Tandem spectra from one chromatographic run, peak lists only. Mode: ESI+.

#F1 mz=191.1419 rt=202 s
167.9767:50 157.1271:53 149.9636:53 137.1001:51 134.0970:45 133.1300:52 133.0956:62 130.0840:100 121.1041:68 95.0841:95

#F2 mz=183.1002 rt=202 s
183.1020:100 167.1070:81 162.0647:37 156.1691:38 156.1404:46 155.0672:46 125.0928:37 123.0802:79 123.0387:44 107.0526:40

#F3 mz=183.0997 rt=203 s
183.0976:100 165.0908:46 156.1387:51 150.0684:48 141.9589:46 140.0436:34 123.1165:33 123.0779:36 123.0420:32 95.0876:30

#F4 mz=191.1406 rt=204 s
191.1405:100 167.9827:58 157.0649:59 155.1053:66 149.9644:66 149.1395:53 135.1194:61 133.0991:69 113.0952:59 96.0892:55

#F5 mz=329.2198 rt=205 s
329.2193:100 313.1808:41 311.1371:37 253.0812:30 211.0724:32 175.1169:46 155.1062:59 127.0724:35 125.0949:41 112.0920:38

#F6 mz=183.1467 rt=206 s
183.1485:67 167.1064:22 165.0877:40 159.9711:21 156.1372:100 155.0568:22 137.0963:19 123.0806:34 123.0458:20 97.0647:16

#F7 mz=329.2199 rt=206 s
329.2172:100 327.1458:26 311.2175:27 237.0934:26 183.0751:29 167.0739:38 155.1055:39 141.0887:28 133.1004:29 95.0809:28

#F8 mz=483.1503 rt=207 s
481.2515:16 343.1010:11 325.0866:10 267.1541:17 232.0695:8 199.0594:13 182.0547:14 181.0493:100 151.0366:11 147.0446:8

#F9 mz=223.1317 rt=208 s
223.1304:100 207.1347:89 207.1154:39 192.0533:41 189.0961:53 148.0806:37 125.0983:39 123.0872:38 114.0145:38 108.0549:37

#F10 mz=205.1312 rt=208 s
205.1296:100 193.0796:20 180.0711:17 178.1181:17 173.0617:13 172.0496:15 169.1232:13 125.0928:17 103.0366:23 97.0814:18

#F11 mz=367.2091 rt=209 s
367.2124:100 365.1984:21 349.2030:31 251.1340:16 241.0986:13 236.1358:12 211.0923:12 184.1439:11 183.1565:19 113.0925:11

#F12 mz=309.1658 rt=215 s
309.1654:100 307.1512:43 291.1979:20 290.2067:15 290.1818:17 236.1217:15 165.1254:16 152.0568:50 147.1152:16 99.0459:16

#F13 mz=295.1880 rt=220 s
279.1323:44 277.1568:100 219.1277:46 211.1317:56 153.0898:49 135.0804:88 121.0372:56 109.0626:59 99.0441:61 93.0718:43

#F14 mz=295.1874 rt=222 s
279.1447:100 277.1520:71 259.1703:68 237.0932:53 215.1439:57 211.0822:98 195.1382:53 159.0620:56 139.0481:67 121.0382:87

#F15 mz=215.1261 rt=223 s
215.1283:100 198.1440:12 180.1105:10 162.1101:10 143.1043:13 127.1114:10 125.0957:17 121.1009:12 112.9573:11 97.0995:19

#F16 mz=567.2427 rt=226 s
565.2961:5 344.1013:5 343.1022:23 325.0903:7 208.1388:8 207.1365:12 199.0560:9 184.0724:6 182.0527:13 181.0494:100

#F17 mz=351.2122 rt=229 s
351.2144:100 349.1948:24 349.1556:9 333.1994:19 333.1672:9 242.0897:7 173.1305:12 149.0920:8 145.0477:8 123.0776:8

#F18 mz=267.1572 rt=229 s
267.1534:100 251.1252:15 249.1440:15 249.1097:26 231.1314:16 215.1511:13 190.1044:11 167.1058:12 155.1124:14 109.0635:14

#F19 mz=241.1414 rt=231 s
241.1414:100 223.1374:24 207.1384:26 207.1082:19 183.1456:34 181.1231:17 165.0867:22 161.1404:18 111.0403:18 87.0474:22

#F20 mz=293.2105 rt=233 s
293.2071:76 277.1726:86 277.1495:69 257.1530:98 219.1401:100 153.0863:87 135.1161:76 123.1148:76 121.1015:71 99.0460:74

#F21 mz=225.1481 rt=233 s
225.1468:100 209.1525:47 209.1179:87 207.1397:93 179.1113:62 165.0758:55 149.0995:82 127.1051:47 127.0748:54 93.0687:73

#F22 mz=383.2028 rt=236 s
383.2049:100 381.2216:27 381.1823:33 364.2302:26 213.1272:27 194.1523:25 184.0695:35 147.0827:29 124.0471:27 99.0431:28

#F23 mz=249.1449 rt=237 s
249.1441:100 232.1732:11 230.1241:13 175.0796:11 173.1331:13 167.1082:12 161.0961:11 147.0828:9 111.0909:11 97.0655:13

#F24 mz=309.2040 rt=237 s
307.1898:74 293.2156:66 291.1954:100 289.1895:73 225.1047:66 213.1526:63 187.1011:81 173.1305:62 123.0809:71 95.0492:64

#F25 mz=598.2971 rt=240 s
598.3028:56 409.1972:9 308.1698:11 307.1659:32 295.0997:9 185.0753:15 184.0729:100 181.0498:10 133.0479:10 107.0482:10

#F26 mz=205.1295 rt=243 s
205.1319:100 190.0598:30 179.0707:18 178.1219:25 169.1323:21 152.0647:21 121.0573:17 120.0662:18 117.0748:18 81.0711:23

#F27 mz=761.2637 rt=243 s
415.2291:14 413.1785:12 349.2035:12 343.1032:26 281.1523:14 227.1270:19 205.0816:14 181.0490:100 167.0693:17 153.0523:12

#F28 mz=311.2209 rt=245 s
309.1707:68 293.2076:59 291.1935:100 275.1971:76 235.1713:63 207.1359:54 165.1274:57 123.0754:61 119.0876:56 107.0849:55

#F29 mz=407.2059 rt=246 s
407.2035:100 405.2289:13 405.1906:18 391.2173:9 373.1871:10 252.1298:10 251.1236:16 183.0991:10 177.1277:9 109.1012:9

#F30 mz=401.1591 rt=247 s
401.1539:68 399.3092:83 399.1984:100 367.2030:52 349.2053:60 299.1458:53 217.0845:58 205.1185:49 191.1460:48 182.0723:57

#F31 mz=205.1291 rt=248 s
205.1312:100 193.1122:21 193.0763:16 191.0649:16 185.0913:17 179.1328:16 149.0519:18 110.0936:16 109.1029:16 96.0827:18

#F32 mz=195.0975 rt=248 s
195.0989:100 174.0551:12 161.0967:11 151.1105:12 146.1247:13 139.1117:18 133.0968:15 131.0415:15 101.0604:11 95.0526:13

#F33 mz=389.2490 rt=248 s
389.2480:100 387.2330:14 373.1789:9 337.1024:7 217.1418:9 181.1228:10 175.0750:8 163.1091:12 155.0703:8 125.0972:8

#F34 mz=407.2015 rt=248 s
407.2029:100 405.2228:38 405.1907:59 293.1442:29 251.1253:54 245.1323:36 213.0837:29 207.1160:28 165.0862:31 139.0719:29

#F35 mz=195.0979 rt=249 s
195.0966:100 185.0885:29 179.0369:26 178.1297:34 171.0387:26 168.1398:28 158.0828:28 152.0596:28 99.0802:34 91.0560:31

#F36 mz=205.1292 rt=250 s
205.1297:100 202.1078:16 189.0996:15 188.1057:18 178.1163:18 164.1211:14 147.0827:15 144.0580:16 138.1262:14 131.1036:15

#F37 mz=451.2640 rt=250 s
451.2599:100 449.2483:22 433.2461:10 432.2299:9 431.2247:14 413.2147:9 281.1354:10 251.1184:10 245.1449:9 227.1243:14

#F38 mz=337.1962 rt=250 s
337.1979:100 335.1797:22 320.1850:9 319.1858:11 310.8599:7 220.0694:13 173.0885:8 167.0689:10 125.0910:10 123.0470:10

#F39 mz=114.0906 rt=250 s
114.0901:100 97.0595:8 95.0874:10

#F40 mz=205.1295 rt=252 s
205.1293:100 191.0789:13 178.1156:21 167.1148:13 163.1118:21 159.0595:12 150.0294:13 145.0621:12 133.0498:13 97.1047:14

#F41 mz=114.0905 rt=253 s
114.0887:100 97.0988:7 97.0596:9 95.0837:11 90.9974:11 79.0521:12

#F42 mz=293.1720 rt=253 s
293.1725:100 291.1564:7 257.1942:8 209.1138:10 171.1106:9 165.1301:7 153.1282:8 135.0784:8 127.0747:7 89.0544:7

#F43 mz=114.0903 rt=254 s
114.0904:100 97.0596:11 96.0808:2 95.0875:11

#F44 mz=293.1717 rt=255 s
293.1711:100 275.1948:19 219.1689:15 209.1150:18 207.1074:15 191.1063:15 137.0978:16 125.0603:27 123.0798:17 95.0863:18

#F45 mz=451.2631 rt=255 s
451.2674:100 449.2417:27 435.2612:13 432.2374:13 395.2407:10 344.2363:13 293.1369:10 251.1603:12 245.1332:12 125.0887:11

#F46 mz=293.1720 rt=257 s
293.1716:100 277.2224:20 209.1172:38 179.1044:21 151.0990:17 144.0631:18 135.1203:19 125.0970:22 121.0676:24 109.0661:24

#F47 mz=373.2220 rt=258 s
373.2190:100 337.2401:20 337.1957:33 207.1021:21 205.1242:21 155.1094:19 139.1135:20 133.0982:19 109.0700:20 105.0710:21

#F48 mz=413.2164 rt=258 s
413.2111:100 411.2755:27 275.2034:23 267.1266:20 197.0742:19 189.1323:21 155.1087:19 143.1118:21 125.0975:34 99.0448:18

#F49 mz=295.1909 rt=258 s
295.1871:100 277.1782:60 237.0827:59 235.1712:54 211.0736:59 209.1179:72 143.1103:58 141.0914:57 127.1107:67 100.0825:56

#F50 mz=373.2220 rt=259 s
373.2187:100 357.1886:39 355.2140:42 355.1793:39 263.2009:46 246.1655:44 227.1271:39 211.1326:45 177.0941:39 125.0918:55

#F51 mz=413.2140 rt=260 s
413.2158:100 395.1959:15 394.2534:13 377.2545:14 263.1267:12 227.1217:13 224.1328:12 209.1158:24 167.0713:16 127.1139:14

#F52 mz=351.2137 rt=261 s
351.2131:100 349.1964:44 335.1848:14 334.2027:13 333.2089:25 332.1646:13 293.1949:14 209.1148:15 189.0943:13 99.0422:12

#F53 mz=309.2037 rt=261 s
309.2023:100 307.1883:50 293.1461:59 292.2030:52 275.2027:54 273.1759:50 209.1597:54 165.0898:52 125.0927:48 95.0497:50

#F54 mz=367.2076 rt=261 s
367.2072:100 365.1938:35 350.1970:17 221.1109:13 183.1357:14 165.0912:17 148.1142:13 125.0585:14 119.0879:18 93.0705:12

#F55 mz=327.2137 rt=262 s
309.2021:72 291.1965:100 215.1173:53 205.1209:71 157.0848:53 155.0828:53 125.0600:65 109.0662:70 99.0776:66 95.0458:55

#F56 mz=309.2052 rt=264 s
309.2023:100 307.1873:29 293.2102:25 291.2488:33 291.1899:50 273.1810:30 223.1317:23 209.1543:22 193.1586:21 125.0890:19

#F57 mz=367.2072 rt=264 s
367.2065:100 365.1999:38 349.2085:21 331.2294:17 211.1519:24 203.1015:18 181.1307:21 165.0907:21 111.0429:19 109.0641:29

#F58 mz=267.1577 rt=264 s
267.1557:100 251.1501:17 249.1842:17 223.1278:27 205.1580:23 179.1038:20 157.1073:19 155.1003:32 147.1167:19 138.1358:18

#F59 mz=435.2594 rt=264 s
433.2608:100 433.2206:76 419.2725:65 417.2520:67 378.2358:73 249.1493:41 189.1092:42 167.1065:63 155.1110:55 143.1048:48

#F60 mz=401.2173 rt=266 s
401.2227:100 399.3055:48 399.2398:34 385.2246:37 383.1986:32 367.2124:31 213.1053:27 157.0812:26 151.0748:27 125.0953:33

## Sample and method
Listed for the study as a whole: Homo sapiens, environmental samples
Instrument: maXis
Preparation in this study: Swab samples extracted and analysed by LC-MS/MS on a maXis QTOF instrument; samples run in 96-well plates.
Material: house floor surface
Data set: Amazon skin and environmental samples
Tags: Amazon, skin, environment
